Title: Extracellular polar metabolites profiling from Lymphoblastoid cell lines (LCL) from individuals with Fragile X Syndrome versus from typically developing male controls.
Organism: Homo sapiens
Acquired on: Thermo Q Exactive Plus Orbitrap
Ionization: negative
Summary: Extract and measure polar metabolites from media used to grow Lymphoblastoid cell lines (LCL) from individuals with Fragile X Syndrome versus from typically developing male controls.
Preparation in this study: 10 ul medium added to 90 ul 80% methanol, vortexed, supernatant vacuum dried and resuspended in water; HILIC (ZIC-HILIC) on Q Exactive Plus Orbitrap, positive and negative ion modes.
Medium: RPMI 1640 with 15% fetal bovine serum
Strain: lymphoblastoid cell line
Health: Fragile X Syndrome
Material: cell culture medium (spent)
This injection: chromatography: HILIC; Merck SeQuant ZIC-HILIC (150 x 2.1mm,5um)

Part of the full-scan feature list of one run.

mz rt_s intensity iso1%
230.012 139 4.2e4 -
392.090 140 1.1e5 14
362.189 141 1.4e5 -
734.149 141 1.0e5 -
242.176 141 3.4e5 20
351.076 141 4.8e4 -
449.327 141 4.5e4 -
159.102 142 8.7e4 -
725.385 142 6.0e4 -
219.175 142 5.3e4 -
135.944 142 4.9e4 -
391.286 142 1.3e5 30
430.144 142 1.2e5 23
362.690 142 6.2e4 -
226.017 144 1.1e5 -
173.117 144 8.1e4 -
76.987 144 5.7e4 -
72.008 144 5.1e4 -
199.098 144 4.6e4 -
263.628 144 4.6e4 -
140.071 144 4.3e4 -
347.244 144 1.1e5 19
514.285 145 3.8e5 28
207.012 145 1.0e5 -
145.086 145 7.2e4 -
96.044 145 5.5e4 -
285.207 145 5.4e4 -
138.055 147 3.3e5 -
117.019 147 1.9e5 -
107.037 147 1.4e5 -
228.160 147 9.8e4 -
97.003 147 9.1e4 -
108.044 147 8.6e4 -
220.083 147 6.0e4 -
122.054 147 5.7e4 -
72.992 147 5.5e4 -
123.066 147 5.5e4 -
121.003 147 5.2e4 -
206.162 147 4.3e4 -
178.050 147 4.3e4 -
